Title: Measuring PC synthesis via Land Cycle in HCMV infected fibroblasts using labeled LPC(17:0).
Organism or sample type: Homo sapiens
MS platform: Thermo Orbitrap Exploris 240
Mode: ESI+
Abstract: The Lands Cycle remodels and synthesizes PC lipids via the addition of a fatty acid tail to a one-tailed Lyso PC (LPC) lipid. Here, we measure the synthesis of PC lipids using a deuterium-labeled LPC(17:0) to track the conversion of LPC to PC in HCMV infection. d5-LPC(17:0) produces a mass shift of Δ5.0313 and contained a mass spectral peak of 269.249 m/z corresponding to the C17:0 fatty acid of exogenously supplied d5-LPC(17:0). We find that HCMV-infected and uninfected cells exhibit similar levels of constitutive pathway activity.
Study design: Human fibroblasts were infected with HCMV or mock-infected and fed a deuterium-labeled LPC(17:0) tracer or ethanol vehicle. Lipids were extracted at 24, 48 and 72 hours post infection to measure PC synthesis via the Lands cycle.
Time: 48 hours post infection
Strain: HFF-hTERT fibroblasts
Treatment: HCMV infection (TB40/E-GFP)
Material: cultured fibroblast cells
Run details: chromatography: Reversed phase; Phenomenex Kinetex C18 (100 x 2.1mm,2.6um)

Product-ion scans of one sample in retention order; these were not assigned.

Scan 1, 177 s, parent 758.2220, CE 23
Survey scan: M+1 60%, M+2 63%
m/e	I
299.0617	100
503.1071	58
429.0881	55
355.0702	41
415.0363	40
359.0284	36
281.0509	31
239.0955	19
202.0780	16
221.0849	14

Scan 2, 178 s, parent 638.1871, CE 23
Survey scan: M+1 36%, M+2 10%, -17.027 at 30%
m/e	I
621.1583	100
202.0779	34
403.4614	9
99.8617	7
305.2331	7
574.4548	7
203.0830	7

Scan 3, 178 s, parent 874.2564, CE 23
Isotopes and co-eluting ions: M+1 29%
m/e	I
857.2283	100
202.0776	27
599.1155	21
193.0499	16
281.1024	8
444.3354	7
399.0969	6
699.4684	6
143.0213	6
569.6005	6

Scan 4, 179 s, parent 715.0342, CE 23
m/e	I
202.0782	100
492.1854	28
203.0853	28
522.5074	27
589.4822	25
631.3823	25
710.0515	25

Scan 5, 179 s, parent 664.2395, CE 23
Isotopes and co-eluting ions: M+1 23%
m/e	I
202.0778	100
155.1908	31
360.4017	29
422.1716	26
123.1653	24

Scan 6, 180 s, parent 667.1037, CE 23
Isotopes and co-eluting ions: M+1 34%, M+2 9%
m/e	I
599.1155	100
202.0779	41
90.9767	23
532.3024	9
541.6215	8
302.1232	7
518.5201	7

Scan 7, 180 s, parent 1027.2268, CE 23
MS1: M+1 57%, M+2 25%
m/e	I
1027.2263	100
599.1154	8
202.0775	5
600.1186	3
986.5505	1
305.8009	1
128.0892	1
260.0781	1

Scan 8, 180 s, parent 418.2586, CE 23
m/e	I
202.0773	100
290.7492	20
186.9592	20

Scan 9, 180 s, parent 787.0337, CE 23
m/e	I
770.1791	100
769.1757	66
193.0495	39
194.0527	6
599.1151	5
385.0921	4
202.0776	2
771.1818	2
149.0234	1
386.0945	1

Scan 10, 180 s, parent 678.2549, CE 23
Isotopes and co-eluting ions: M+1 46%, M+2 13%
m/e	I
202.0776	100
357.3172	18
392.8599	16
270.0504	15
95.0656	15
88.1129	14

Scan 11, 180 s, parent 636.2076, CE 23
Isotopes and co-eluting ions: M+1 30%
m/e	I
619.1810	100
202.0778	32
103.9142	8
203.0829	7
141.9662	7
418.9977	7
533.1116	7

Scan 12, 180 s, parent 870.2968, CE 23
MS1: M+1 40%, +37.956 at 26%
m/e	I
102.1277	100
202.0782	30
599.1155	23
545.7940	10
385.2797	9
730.0715	8
170.9955	7

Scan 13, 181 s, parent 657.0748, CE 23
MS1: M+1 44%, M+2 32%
m/e	I
80.9478	100
599.1147	16
202.0779	6
655.1364	1
197.0977	1
109.9051	1
89.9895	1

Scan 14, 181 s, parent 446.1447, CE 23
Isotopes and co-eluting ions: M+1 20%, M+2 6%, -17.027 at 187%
m/e	I
202.0775	100
412.7307	29
218.9460	24
170.9699	24
55.0095	24
86.1060	22

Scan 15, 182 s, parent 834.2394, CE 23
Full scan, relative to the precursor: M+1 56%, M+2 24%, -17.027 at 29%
m/e	I
202.0776	100
355.0694	80
817.2115	58
599.1177	48
356.0718	43
299.0627	41
357.0694	39
221.0852	26
301.0581	25
722.1240	21

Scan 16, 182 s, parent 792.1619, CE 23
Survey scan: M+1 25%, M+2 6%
m/e	I
792.1609	100
202.0777	3
117.0906	1
203.0804	1
660.0196	1
408.4853	1
432.1538	1
682.5046	1
118.9511	1
499.7235	1

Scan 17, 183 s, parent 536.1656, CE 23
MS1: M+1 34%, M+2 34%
m/e	I
299.0617	100
202.0777	79
503.1068	44
415.0368	42
281.0513	27
366.9935	18
367.7813	17
392.9926	16
57.0346	14
397.2762	14

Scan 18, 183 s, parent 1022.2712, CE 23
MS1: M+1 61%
m/e	I
1005.2442	100
193.0495	10
429.1178	9
385.0915	9
1006.2480	6
599.1143	4
202.0774	3
961.2191	2
577.1339	2
237.0753	1

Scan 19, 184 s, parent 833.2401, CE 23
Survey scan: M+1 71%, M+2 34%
m/e	I
816.2106	100
355.0702	63
356.0703	39
815.2098	30
202.0776	26
599.1123	17
299.0623	14
281.0509	14
203.0825	11
430.0873	9

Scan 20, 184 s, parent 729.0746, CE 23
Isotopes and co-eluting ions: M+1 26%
m/e	I
599.1155	100
202.0778	27
566.0247	6
602.4417	6
520.8031	5

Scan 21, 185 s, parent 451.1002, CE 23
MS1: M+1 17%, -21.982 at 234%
m/e	I
451.0995	100
202.0778	28
199.0755	20
270.9009	5
237.7732	5
113.0648	5
77.0304	5
165.1069	4
88.0329	4

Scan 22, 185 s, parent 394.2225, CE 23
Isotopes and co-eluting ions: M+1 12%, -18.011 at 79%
m/e	I
202.0775	100
305.8828	24
139.8461	22
101.1358	21
239.2191	20
176.0371	19
352.1824	19

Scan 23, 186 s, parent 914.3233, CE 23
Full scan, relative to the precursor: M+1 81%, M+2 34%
m/e	I
102.1277	100
202.0775	70
599.1159	28
221.8058	13
153.0645	13
627.1503	13
550.5013	13
576.5950	13
322.2541	12
652.5981	12

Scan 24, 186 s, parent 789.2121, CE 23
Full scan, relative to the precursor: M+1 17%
m/e	I
772.1851	100
193.0496	15
202.0780	14
194.0533	12
771.1798	11
599.1179	9
195.0541	4
552.9304	4
229.1488	4

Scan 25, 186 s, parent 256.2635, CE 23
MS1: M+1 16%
m/e	I
256.2632	100
202.0773	2

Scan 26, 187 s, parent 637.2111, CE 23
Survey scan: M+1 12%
m/e	I
620.1830	100
202.0774	34
203.0824	11
586.7650	11
341.7588	10
216.9432	9
84.0709	9
95.8853	9

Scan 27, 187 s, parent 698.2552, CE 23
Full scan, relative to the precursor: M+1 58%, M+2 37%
m/e	I
202.0779	100
295.1030	87
239.0955	52
221.0848	49
369.1222	44
503.7172	28
80.9477	27
544.6685	27
82.9540	25
204.9247	25

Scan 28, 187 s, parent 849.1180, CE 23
m/e	I
791.1579	100
202.0782	8
599.1154	5
117.0909	5
175.1331	4
383.3199	3
203.0828	3
272.8773	3
792.1654	2
124.0363	2

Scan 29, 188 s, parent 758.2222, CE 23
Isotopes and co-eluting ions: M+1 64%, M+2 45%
m/e	I
299.0617	100
429.0881	71
503.1075	57
355.0699	55
415.0361	43
359.0280	40
281.0504	35
239.0948	24
202.0777	20
221.0845	20

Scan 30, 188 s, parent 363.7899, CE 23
m/e	I
202.0781	100
277.7258	22
288.8875	21
330.8040	21
203.0810	20
50.9193	20
195.1227	19
142.1289	19
187.9755	18

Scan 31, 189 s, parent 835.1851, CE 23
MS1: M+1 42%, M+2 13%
m/e	I
835.1837	100
202.0774	3
599.1125	1
356.0699	1
355.0702	1
357.0687	1
203.0851	1
312.7205	1
786.3999	1
727.9575	1

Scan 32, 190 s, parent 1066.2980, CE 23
m/e	I
1049.2701	100
599.1138	25
202.0779	22
193.0498	9
1049.4041	9
792.1640	8
429.1176	7
385.0921	7
791.1617	6
251.0248	6

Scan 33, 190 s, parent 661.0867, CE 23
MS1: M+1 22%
m/e	I
661.0858	100
202.0779	14
602.6509	3
290.8064	3
353.8577	3
478.2061	3
126.1474	3
357.7918	2
112.8703	2

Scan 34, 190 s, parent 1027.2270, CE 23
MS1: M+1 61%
m/e	I
1027.2262	100
202.0774	2
599.1151	2
791.1547	1
935.2248	1
282.7805	1
414.4532	1

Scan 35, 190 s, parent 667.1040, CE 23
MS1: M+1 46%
m/e	I
599.1144	100
202.0776	96
379.3366	20
161.9025	20
369.1545	19
250.2872	19
405.3096	18
388.0092	18
376.6899	18
225.1165	17

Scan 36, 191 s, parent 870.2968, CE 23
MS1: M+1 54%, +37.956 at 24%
m/e	I
102.1277	100
202.0782	29
599.1158	11
460.7220	8
550.7348	8
759.3364	8
370.8639	7
336.8607	7
101.9770	7
371.8483	7

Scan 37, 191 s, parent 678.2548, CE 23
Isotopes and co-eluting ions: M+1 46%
m/e	I
202.0777	100
570.9835	23
338.9639	22
129.1040	21
103.9234	21
113.1155	20
196.8034	20
203.0828	19
86.1171	19

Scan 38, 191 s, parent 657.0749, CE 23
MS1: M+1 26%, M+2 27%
m/e	I
80.9478	100
202.0778	20
599.1167	17
321.0993	4
463.3868	4
623.0626	4
105.9856	4
127.8338	4
208.8047	3
143.0723	3

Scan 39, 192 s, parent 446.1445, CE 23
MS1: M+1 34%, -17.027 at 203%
m/e	I
202.0776	100
202.0189	24
285.1920	22
283.7756	21
225.2427	20

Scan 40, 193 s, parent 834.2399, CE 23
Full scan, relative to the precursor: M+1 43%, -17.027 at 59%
m/e	I
202.0778	100
355.0702	60
356.0722	45
299.0625	44
357.0692	40
239.0959	27
272.8288	21
431.0869	20
417.0357	18
185.8526	18

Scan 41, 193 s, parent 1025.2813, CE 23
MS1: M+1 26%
m/e	I
1008.2527	100
202.0778	25
791.1584	12
599.1156	11
600.1155	7
792.1635	6
428.1488	5
652.5085	5
278.9781	5

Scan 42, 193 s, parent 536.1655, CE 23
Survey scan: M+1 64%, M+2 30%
m/e	I
202.0781	100
299.0611	77
415.0372	40
503.1056	37
281.0507	26
194.1869	23
435.1446	20
371.9503	18
370.8311	17
91.0275	17

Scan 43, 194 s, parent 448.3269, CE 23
m/e	I
202.0777	100
130.4974	23
102.0176	21
160.7952	21
51.5036	19
52.9327	19
100.5893	18
54.3195	18

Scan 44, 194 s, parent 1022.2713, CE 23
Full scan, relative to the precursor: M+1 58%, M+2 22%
m/e	I
1005.2444	100
385.0916	9
429.1177	9
193.0495	8
1006.2481	5
961.2187	2
202.0776	2
237.0756	2
577.1327	1

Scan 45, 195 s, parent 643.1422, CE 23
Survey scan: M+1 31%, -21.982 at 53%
m/e	I
643.1390	100
202.0775	16
100.1205	3
212.9819	3
464.9222	3
68.0217	3
106.1229	3
137.0091	3

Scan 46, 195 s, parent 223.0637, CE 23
m/e	I
223.0636	100
202.0774	51
207.0332	14
127.0797	10

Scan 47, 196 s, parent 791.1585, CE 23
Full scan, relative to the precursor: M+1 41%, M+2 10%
m/e	I
791.1570	100

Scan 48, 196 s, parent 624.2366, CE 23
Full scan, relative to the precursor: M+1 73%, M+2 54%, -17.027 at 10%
m/e	I
202.0779	100
295.1042	28
239.0936	22
586.5283	18
89.0311	18
222.1670	18
113.9849	18

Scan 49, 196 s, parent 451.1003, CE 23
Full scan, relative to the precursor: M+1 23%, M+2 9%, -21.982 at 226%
m/e	I
451.0994	100
202.0773	30
199.0759	9
361.7938	8
314.9005	7
406.7903	6
366.6933	6
104.9454	6
75.9381	6
112.1282	6

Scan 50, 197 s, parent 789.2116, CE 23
m/e	I
772.1848	100
193.0504	16
202.0776	16
771.1864	12
194.0532	9
195.0553	5
599.1140	4
370.0674	4
508.7200	4
114.1145	4

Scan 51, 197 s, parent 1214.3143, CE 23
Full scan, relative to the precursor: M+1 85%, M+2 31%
m/e	I
1197.2867	100
202.0774	41
791.1528	33
599.1171	26
193.0498	17
621.1613	13
792.1566	13
600.1178	10
1198.3033	9
1181.3518	9

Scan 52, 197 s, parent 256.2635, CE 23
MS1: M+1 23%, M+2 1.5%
m/e	I
256.2633	100
202.0779	2

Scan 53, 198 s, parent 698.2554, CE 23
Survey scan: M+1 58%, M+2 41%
m/e	I
202.0780	100
295.1033	71
239.0943	62
221.0842	54
369.1218	33
557.6548	30
218.1369	29
342.3848	27
502.0528	25
286.1584	23

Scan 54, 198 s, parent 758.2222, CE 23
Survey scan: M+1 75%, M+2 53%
m/e	I
299.0616	100
429.0887	60
503.1070	51
355.0698	40
415.0360	40
359.0286	37
281.0508	28
239.0950	23
202.0774	17
221.0849	14

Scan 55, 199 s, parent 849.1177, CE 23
m/e	I
791.1580	100
202.0779	12
117.0911	9
599.1198	5
241.8515	4
180.9016	4
766.1224	3
144.0728	3
600.3031	3
90.0633	3

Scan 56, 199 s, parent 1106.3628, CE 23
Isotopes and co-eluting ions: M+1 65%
m/e	I
202.0780	100
599.1158	85
791.1575	64
792.1605	34
866.6223	26
531.3102	25
328.6808	24
233.2025	24
461.6652	24
118.9207	23

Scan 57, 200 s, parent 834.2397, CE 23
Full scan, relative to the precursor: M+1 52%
m/e	I
202.0776	100
356.0705	47
355.0693	30
358.0674	28
615.3435	25
495.0826	21

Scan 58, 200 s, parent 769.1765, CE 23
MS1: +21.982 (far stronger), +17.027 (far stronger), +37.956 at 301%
m/e	I
769.1751	100
193.0493	86
385.0914	8
149.0230	3
202.0774	2
194.0528	1

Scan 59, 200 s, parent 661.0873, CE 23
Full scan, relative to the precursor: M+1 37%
m/e	I
661.0853	100
202.0777	20
595.2661	4
402.8677	4
417.3083	4
298.3069	4
139.8808	4
247.1612	4
632.5385	4

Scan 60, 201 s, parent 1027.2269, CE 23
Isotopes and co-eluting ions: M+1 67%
m/e	I
1027.2260	100
202.0775	3
599.1166	1
791.1599	1
524.5205	1
263.9708	1
405.2958	1
1004.0519	1
343.7885	1

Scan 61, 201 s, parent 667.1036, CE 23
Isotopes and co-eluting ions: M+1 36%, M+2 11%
m/e	I
599.1163	100
202.0778	81
623.4192	20
302.8369	19
311.2692	18
184.1740	18
111.9105	18
345.2512	16

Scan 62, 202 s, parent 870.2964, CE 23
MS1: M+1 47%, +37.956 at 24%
m/e	I
102.1276	100
202.0775	38
203.0853	9
360.2648	8
600.1234	8
599.1175	8
231.9450	7
569.7974	7
172.9028	7
304.3450	7

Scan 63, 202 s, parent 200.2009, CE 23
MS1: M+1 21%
m/e	I
200.2007	100
167.9690	1

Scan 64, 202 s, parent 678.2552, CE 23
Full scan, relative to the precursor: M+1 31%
m/e	I
202.0772	100
80.9479	25
99.8735	18
322.1365	18
99.8773	17
142.0941	16
543.2365	16
187.2184	16
600.7405	16

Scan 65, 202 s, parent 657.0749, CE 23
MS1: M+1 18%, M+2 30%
m/e	I
80.9478	100
202.0778	35
599.1154	23
601.1388	9
270.8558	8
480.6642	8
112.8465	7
147.8692	7
323.3829	7

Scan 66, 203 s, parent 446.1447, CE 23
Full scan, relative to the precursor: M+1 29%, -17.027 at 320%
m/e	I
202.0777	100
281.0193	21
236.7742	20
186.8913	18
266.9343	18
78.0217	18
223.1546	17

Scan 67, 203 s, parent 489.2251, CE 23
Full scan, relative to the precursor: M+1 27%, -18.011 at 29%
m/e	I
489.2247	100
202.0775	37
472.3382	11
418.9961	9
289.9251	8
105.9808	7
73.0250	7
154.1790	6
224.2838	6

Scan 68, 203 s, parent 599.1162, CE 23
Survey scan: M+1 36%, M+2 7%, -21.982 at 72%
m/e	I
599.1151	100
202.0772	1

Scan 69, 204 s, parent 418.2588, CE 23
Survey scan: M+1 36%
m/e	I
202.0775	100
203.0814	31
78.0589	29
244.8366	29
140.9991	29
337.7724	28

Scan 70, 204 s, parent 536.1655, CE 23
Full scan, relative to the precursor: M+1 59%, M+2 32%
m/e	I
299.0616	100
202.0777	85
415.0356	44
281.0498	25
503.1080	20
521.8193	20
359.0286	19
97.9587	18
91.8771	18
220.1696	17

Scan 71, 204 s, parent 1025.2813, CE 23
m/e	I
1008.2540	100
202.0777	26
599.1165	21
791.1582	19
339.0155	10
467.7796	10
748.2843	10
542.6736	9
141.0085	9
349.9135	9

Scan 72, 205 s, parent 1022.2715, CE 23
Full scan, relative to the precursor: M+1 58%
m/e	I
1005.2443	100
429.1176	9
385.0917	8
193.0495	7
1006.2471	5
202.0774	3
577.1330	2
961.2197	2
237.0759	2

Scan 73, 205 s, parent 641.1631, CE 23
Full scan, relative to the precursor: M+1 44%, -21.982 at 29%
m/e	I
641.1622	100
202.0777	7
80.9482	2
304.1474	2
113.8632	2
138.9294	2
174.0701	2
300.0005	2
294.8492	2
86.0067	2

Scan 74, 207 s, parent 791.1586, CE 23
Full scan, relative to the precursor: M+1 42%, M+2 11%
m/e	I
791.1573	100
202.0772	1

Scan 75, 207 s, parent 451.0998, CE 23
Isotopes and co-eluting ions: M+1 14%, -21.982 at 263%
m/e	I
451.0991	100
202.0775	51
199.0759	18
188.2117	8
420.9393	8
216.9131	8
361.1094	7
187.0155	7
52.9808	7

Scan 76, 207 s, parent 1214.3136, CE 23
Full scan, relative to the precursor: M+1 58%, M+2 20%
m/e	I
1197.2855	100
193.0496	14
1198.2870	11
385.0924	10
577.1328	10
791.1599	10
202.0780	9
621.1606	7
599.1182	6
429.1185	6

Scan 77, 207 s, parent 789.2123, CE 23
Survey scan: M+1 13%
m/e	I
772.1847	100
202.0778	21
193.0496	15
771.1810	10
194.0534	7
195.0549	5
551.2445	4
82.9531	4
711.4615	4
267.2278	3

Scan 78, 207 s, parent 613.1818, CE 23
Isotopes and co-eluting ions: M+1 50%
m/e	I
202.0778	100
357.0676	79
358.0673	63
356.0695	50
355.0701	28
280.2916	26
392.2184	25
249.1593	24
68.9673	23
404.9622	23

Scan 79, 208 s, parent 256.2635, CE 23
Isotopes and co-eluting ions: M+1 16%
m/e	I
256.2633	100
202.0776	2

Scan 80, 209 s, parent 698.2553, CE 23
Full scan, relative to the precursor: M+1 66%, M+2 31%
m/e	I
202.0776	100
221.0845	46
369.1220	46
295.1037	44
239.0945	35
80.9479	24
687.8969	22
267.1763	22
299.0629	21
174.1994	20

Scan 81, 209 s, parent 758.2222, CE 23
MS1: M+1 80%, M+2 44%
m/e	I
299.0615	100
429.0883	60
503.1079	55
359.0282	43
355.0699	37
415.0365	35
281.0505	32
202.0777	21
239.0949	20
221.0841	18

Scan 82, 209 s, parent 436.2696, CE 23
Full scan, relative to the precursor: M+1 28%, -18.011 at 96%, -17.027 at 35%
m/e	I
202.0777	100
203.8185	24
81.9436	23
130.0441	22

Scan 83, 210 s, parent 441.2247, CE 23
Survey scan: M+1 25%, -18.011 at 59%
m/e	I
441.2241	100
202.0777	19
253.9608	4
196.1600	4
326.7994	4
267.0970	4

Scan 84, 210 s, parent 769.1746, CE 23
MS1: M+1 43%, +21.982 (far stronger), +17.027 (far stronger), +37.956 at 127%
m/e	I
769.1754	100
193.0494	89
385.0915	6
149.0231	3
202.0775	1
194.0527	1

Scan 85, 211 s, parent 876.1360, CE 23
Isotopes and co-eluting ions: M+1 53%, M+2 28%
m/e	I
791.1573	100
202.0779	14
792.1602	10
107.9669	5
782.2655	4
666.6361	4
468.3979	4
241.8988	4
141.1114	4
113.0074	3

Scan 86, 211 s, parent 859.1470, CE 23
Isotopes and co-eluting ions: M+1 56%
m/e	I
791.1578	100
202.0783	27
241.0938	7
530.8424	7
139.9772	6
374.1240	6
306.8980	6
169.8203	6
99.9617	6
135.0319	6

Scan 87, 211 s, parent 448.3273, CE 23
m/e	I
202.0776	100
119.9247	26
183.8073	22
155.8125	21
354.3267	21
63.9860	19
117.9914	19
140.0034	19

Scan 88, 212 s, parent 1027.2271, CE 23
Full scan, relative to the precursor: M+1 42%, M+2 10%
m/e	I
1027.2261	100
202.0779	5
791.1567	4
793.1675	1
484.9446	1
180.0565	1
908.2635	1
362.8052	1
466.7815	1
661.3323	1

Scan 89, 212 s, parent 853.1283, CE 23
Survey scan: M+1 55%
m/e	I
853.1278	100
202.0780	20
825.1323	14
793.1662	8
781.1074	6
527.7114	4
203.0834	4
176.9919	3

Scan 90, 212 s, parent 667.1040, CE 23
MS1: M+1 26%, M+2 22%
m/e	I
202.0779	100
599.1169	59
203.0864	32
90.9765	31
191.9095	27
590.0055	26

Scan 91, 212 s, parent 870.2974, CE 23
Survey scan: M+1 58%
m/e	I
102.1276	100
202.0782	27
489.2803	7
239.0439	7
505.5444	6

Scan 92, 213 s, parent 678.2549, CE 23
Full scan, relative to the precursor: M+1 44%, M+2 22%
m/e	I
202.0777	100
155.0459	19
189.9691	19
74.0019	19
169.0454	17

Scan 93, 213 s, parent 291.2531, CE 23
m/e	I
202.0778	100
203.0824	23
151.0466	20
231.1381	17

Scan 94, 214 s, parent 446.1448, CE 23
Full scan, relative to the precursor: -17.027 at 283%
m/e	I
202.0772	100
303.7206	21
418.9016	21
65.9193	18
168.9547	18
148.8785	18
75.0794	16

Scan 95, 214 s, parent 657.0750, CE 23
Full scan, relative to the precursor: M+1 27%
m/e	I
80.9478	100
202.0776	62
276.0676	14
127.0271	13

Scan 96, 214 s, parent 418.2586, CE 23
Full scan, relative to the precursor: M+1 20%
m/e	I
202.0780	100
71.0145	26
418.2613	25
142.0095	23
331.2426	22
313.9849	21
196.8136	19

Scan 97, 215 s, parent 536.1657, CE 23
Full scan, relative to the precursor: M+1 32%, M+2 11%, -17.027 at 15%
m/e	I
299.0613	100
202.0779	76
503.1076	51
415.0381	27
281.0508	24
71.9174	15
466.3698	15
135.1026	14

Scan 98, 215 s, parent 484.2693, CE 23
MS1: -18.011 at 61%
m/e	I
202.0772	100
484.2747	53
358.9604	26
89.0595	21

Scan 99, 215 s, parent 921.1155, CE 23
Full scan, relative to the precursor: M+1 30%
m/e	I
791.1578	100
202.0781	13
853.1265	7
599.1179	5
792.1608	5
396.1374	4
184.1557	4
140.1738	4
139.8781	4
158.0214	4

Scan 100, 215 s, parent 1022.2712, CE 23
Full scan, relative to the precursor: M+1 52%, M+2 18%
m/e	I
1005.2446	100
429.1180	10
385.0917	9
193.0495	9
1006.2462	5
202.0780	4
791.1581	3
961.2166	2
792.1609	2
577.1328	2
